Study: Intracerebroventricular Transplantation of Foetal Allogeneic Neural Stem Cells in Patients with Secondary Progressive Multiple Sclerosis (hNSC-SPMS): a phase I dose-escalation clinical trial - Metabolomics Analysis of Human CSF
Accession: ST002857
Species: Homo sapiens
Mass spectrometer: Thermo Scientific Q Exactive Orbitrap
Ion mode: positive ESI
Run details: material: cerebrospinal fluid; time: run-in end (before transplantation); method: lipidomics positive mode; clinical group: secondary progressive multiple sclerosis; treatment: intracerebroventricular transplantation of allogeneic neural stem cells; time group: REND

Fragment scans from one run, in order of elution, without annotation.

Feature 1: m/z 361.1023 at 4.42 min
strong (>30%): 55.9882 87.9955 274.3181 277.0073

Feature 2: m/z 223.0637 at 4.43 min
strong (>30%): 223.0638
medium (5-30%): 118.8893 169.8288 191.1609 205.1330

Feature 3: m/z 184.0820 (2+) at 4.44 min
strong (>30%): 119.0192 137.0296 142.0350
medium (5-30%): 87.0286 100.1125 101.0086 141.9832 160.0458 161.0657 179.0757
weak (<5%): 105.8871 128.5289 155.1431 179.0511

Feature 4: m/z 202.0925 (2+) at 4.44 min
strong (>30%): 160.0454 178.0561
medium (5-30%): 119.0192 136.0453 137.0291 142.0345 211.1774
weak (<5%): 51.9525 57.9600 70.9107 73.7725 102.0928 109.3188 219.5954

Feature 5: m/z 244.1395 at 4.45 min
strong (>30%): 119.0192 137.0296 142.0351 160.0454 161.0658 179.0763
medium (5-30%): 101.0089 161.0411 179.0516 184.0815
weak (<5%): 100.8643

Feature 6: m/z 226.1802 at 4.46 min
strong (>30%): 75.0817 143.0361 180.1749 211.1179 226.1793

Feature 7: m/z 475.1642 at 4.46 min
strong (>30%): 53.8592 67.7460 75.7249 76.3225 131.7109

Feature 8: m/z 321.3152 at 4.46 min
strong (>30%): 50.3034 51.2145 54.6166 60.1791 63.8026 65.5915 102.1118 281.4385 294.2693

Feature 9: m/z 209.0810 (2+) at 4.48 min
strong (>30%): 135.0805
medium (5-30%): 107.0495 149.0233 167.0554

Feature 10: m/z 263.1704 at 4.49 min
strong (>30%): 119.0192 137.0296 161.0658 179.0761
medium (5-30%): 101.0089 161.0393 179.0518 203.1125
weak (<5%): 143.0555 160.0454

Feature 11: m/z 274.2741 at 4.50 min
strong (>30%): 274.2730
medium (5-30%): 51.9359 57.0495 212.9362

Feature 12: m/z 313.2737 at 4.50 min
strong (>30%): 55.2421 64.9175 67.8736 73.2215 76.7827 87.7598 94.2796 139.6534 169.8229 259.8122

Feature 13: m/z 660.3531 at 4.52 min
strong (>30%): 64.9588 77.0738 77.1084 93.0183 110.0614 130.1485 135.0802 137.0153 450.1999

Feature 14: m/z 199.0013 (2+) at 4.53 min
strong (>30%): 116.9721 175.9853
medium (5-30%): 53.8393 58.7057 60.3878 116.9854 129.9965 131.9955 134.9969 150.9571 158.0113 175.9993 188.1481 208.8217

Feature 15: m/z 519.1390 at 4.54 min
strong (>30%): 62.9888 235.2098 299.0608 360.6551

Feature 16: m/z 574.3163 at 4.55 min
strong (>30%): 89.8863 91.0549 107.9360 139.0122 217.8417 262.8542 292.8349 329.9104 363.7957 425.1413

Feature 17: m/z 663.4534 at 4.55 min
strong (>30%): 71.8953 73.8840 213.8479 219.8539 319.7799

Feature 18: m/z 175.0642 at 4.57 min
strong (>30%): 58.7677 90.1621 114.1256 140.8908 143.9106

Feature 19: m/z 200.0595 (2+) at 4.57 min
strong (>30%): 98.9761 116.9862 134.9965 153.9669 176.9830
medium (5-30%): 114.9830 116.1071 116.9721 131.1871 132.9929 153.0070 158.9727 174.7459 189.9790

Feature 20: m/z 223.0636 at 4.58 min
strong (>30%): 133.1070 223.0641
medium (5-30%): 60.0271 69.0658 72.9862 81.0379 94.0100 205.1341 207.0334

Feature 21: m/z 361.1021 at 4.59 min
strong (>30%): 156.8610 253.7129 277.0074 359.3266

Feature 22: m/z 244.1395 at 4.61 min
strong (>30%): 119.0192 137.0296 142.0349 160.0454 161.0659 179.0763
medium (5-30%): 101.0089 179.0521 184.0817
weak (<5%): 70.0635 161.0418

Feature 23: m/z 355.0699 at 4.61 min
strong (>30%): 91.0580 285.0095
medium (5-30%): 71.0721 73.0477 132.9264 355.0671

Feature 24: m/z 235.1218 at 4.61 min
strong (>30%): 99.8960 118.1227 147.0982
medium (5-30%): 52.9268 55.9004

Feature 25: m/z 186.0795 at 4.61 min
strong (>30%): 101.0587 121.0166 139.0272 155.8371

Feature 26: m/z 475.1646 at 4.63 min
strong (>30%): 81.8739 136.8457 213.1902 221.0461 231.9172

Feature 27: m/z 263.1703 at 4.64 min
strong (>30%): 119.0192 137.0295 161.0393 161.0659 179.0762
medium (5-30%): 101.0090 132.1387 160.0459 179.0516 203.1132
weak (<5%): 143.0554 221.1228

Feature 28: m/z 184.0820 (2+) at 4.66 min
strong (>30%): 119.0192 137.0296 142.0350
medium (5-30%): 101.0094 141.9833 160.0454 161.0404 161.0666 179.0767
weak (<5%): 50.2253 61.9086 89.0901 103.7212 124.0240

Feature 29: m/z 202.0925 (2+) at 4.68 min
strong (>30%): 160.0454 178.0560
medium (5-30%): 55.6807 61.5101 134.0423 136.0457 137.0290 142.0354 161.7836 183.0608

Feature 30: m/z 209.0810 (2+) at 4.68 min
strong (>30%): 135.0805
medium (5-30%): 107.0496 149.0234 167.0555

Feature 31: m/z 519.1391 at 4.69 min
strong (>30%): 85.8897 91.0580 145.1313 229.7580 299.0615

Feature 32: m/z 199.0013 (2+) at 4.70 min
strong (>30%): 116.9723 131.9956 175.9854
medium (5-30%): 58.0542 88.8341 103.4062 105.4663 129.9958 145.9908 152.9695 163.8266 176.0007 209.8013 217.4061

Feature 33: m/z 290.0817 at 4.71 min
strong (>30%): 205.9879
medium (5-30%): 118.1361 187.9770 242.2479 242.8511 246.0188 248.0353 287.7268
weak (<5%): 163.9756 222.9799

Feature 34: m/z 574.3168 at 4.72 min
strong (>30%): 208.9418 263.7826 272.1314 432.9636

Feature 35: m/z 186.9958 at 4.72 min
strong (>30%): 104.9927 163.9774
medium (5-30%): 67.8825 145.0964

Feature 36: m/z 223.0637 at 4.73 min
strong (>30%): 107.4503 133.7315 223.0637
medium (5-30%): 53.6409 60.5310 100.3251 108.5221

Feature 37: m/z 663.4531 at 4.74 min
strong (>30%): 52.8153 56.0214 57.2704 69.7028 71.8916 86.8306 110.4572 200.6871 233.3060 411.3126

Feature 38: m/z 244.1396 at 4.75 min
strong (>30%): 119.0192 137.0295 142.0350 160.0455 161.0659 179.0763
medium (5-30%): 101.0087 161.0415 184.0820
weak (<5%): 101.9503 179.0514

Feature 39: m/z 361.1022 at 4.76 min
strong (>30%): 277.0081 295.9800
medium (5-30%): 56.9450 102.8729 225.8700 258.9977 277.9694

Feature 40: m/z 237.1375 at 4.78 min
strong (>30%): 134.9755 152.9694 152.9837 192.9999 194.9927
medium (5-30%): 87.9283 176.9818

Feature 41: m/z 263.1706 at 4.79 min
strong (>30%): 119.0192 137.0295 161.0658 179.0763
medium (5-30%): 101.0087 161.0400 179.0537 203.1120
weak (<5%): 221.1236

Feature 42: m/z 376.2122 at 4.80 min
strong (>30%): 135.0805 191.1068 209.1170 376.2099
medium (5-30%): 50.0340 74.0606 161.0959 173.0958

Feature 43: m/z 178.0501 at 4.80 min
strong (>30%): 153.9668
medium (5-30%): 55.3637 71.1579 79.2791

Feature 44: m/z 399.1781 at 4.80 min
strong (>30%): 235.7325 399.1765
medium (5-30%): 72.8810 102.9958 109.9799 274.3128 295.1656 311.1590 311.9095 344.9424

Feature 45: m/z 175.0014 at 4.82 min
strong (>30%): 132.9801 132.9909 150.9898 151.9855
medium (5-30%): 64.9954 92.9724 102.9695 151.0017

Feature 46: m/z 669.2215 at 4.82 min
strong (>30%): 59.0612 80.8679 276.7184 556.1871

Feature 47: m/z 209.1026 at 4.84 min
strong (>30%): 135.0805 167.0554
medium (5-30%): 149.0232 149.0450
weak (<5%): 107.0498 114.9066 209.1004

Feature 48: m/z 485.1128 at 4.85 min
strong (>30%): 56.9618 59.0326 113.9775 123.1440 271.0375 327.9307 343.1197 485.1148

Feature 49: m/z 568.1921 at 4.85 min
strong (>30%): 54.0729 69.0684 89.9297 97.9506 204.8412 519.0187 530.0186

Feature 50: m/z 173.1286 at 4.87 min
strong (>30%): 173.1272
medium (5-30%): 72.0814 76.0764 88.0759 130.1231 155.1175

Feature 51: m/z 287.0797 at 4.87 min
strong (>30%): 54.6398 61.6382 67.9027 68.9624 71.5357 83.0902 90.1460 130.7855 142.3163 209.3918 217.4177 230.6737

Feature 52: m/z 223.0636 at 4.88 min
strong (>30%): 223.0635
medium (5-30%): 60.0801 161.8945 205.1330

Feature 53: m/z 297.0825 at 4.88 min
strong (>30%): 281.0515 283.0301
medium (5-30%): 91.0577 109.9493 113.8827 144.8454 202.7854 225.0437 252.9637 256.2640 266.9991 271.2592

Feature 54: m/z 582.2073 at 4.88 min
strong (>30%): 57.1760 77.4518 166.5667 260.4524 340.3168

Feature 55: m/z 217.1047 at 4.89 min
strong (>30%): 217.1041
medium (5-30%): 55.0060 65.8856 83.0744 102.9583

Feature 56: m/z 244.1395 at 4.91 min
strong (>30%): 119.0191 137.0296 142.0351 160.0456 161.0659 179.0756
weak (<5%): 51.0508

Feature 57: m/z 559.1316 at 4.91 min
strong (>30%): 95.0783 101.9776 122.0946 131.0614 559.1281

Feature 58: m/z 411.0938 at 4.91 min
strong (>30%): 66.3680 84.6749 85.1336 128.3488 144.0245 144.0534 161.4502 351.1043

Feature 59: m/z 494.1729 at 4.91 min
strong (>30%): 50.9278 54.3552 57.2223 309.0468 348.6162

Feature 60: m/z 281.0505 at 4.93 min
strong (>30%): 52.5570 60.8749 65.3631 94.8604 128.8160 138.1186 148.4182 238.2126

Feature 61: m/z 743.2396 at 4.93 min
strong (>30%): 61.0817 62.8142 91.4227 108.5771 110.5225 110.8389 176.0236 211.4940 351.6353 546.4379

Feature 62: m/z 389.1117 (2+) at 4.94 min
strong (>30%): 53.1070 53.5941 60.4150 61.6609 61.6752 67.3294 71.6252 103.8487 109.2401 175.5349 223.0627 225.0426

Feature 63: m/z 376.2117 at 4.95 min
strong (>30%): 135.0806 174.1921 191.1060 209.1172 376.2097
medium (5-30%): 145.8589

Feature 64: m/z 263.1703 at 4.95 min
strong (>30%): 119.0188 137.0296 161.0654 179.0769
medium (5-30%): 166.0862 185.0547 216.0529

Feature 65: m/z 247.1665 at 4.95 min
strong (>30%): 124.0870
medium (5-30%): 55.2415 59.5044 113.6461 135.4543 155.3593

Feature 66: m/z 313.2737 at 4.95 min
strong (>30%): 55.0819 130.1408 214.1681 313.2706

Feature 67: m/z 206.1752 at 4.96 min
strong (>30%): 142.0347 206.1754
medium (5-30%): 99.0816 115.0783 121.1088 123.0588 181.7801

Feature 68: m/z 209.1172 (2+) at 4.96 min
strong (>30%): 135.0804 167.0554
medium (5-30%): 149.0237 149.0450 169.0347

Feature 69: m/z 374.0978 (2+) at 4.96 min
strong (>30%): 91.0578 93.0552 180.8297 358.0647
medium (5-30%): 57.6278 59.0857 59.4651 66.2759 71.2387 96.6924 143.3346 288.0081 291.4655 331.3754

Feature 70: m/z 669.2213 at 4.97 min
strong (>30%): 59.0612 66.0814 168.8218 331.9493 332.8102 539.3652

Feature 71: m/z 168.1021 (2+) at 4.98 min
strong (>30%): 109.0653 126.0916 168.1018
medium (5-30%): 52.3337 64.1857 86.0971 125.1078 144.8035 146.6523 151.0754

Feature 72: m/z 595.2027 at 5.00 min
strong (>30%): 59.0612 512.1857
medium (5-30%): 92.9322 198.7687

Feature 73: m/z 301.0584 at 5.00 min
strong (>30%): 50.3498 70.5441 223.1496 225.0439 225.4508 248.1319
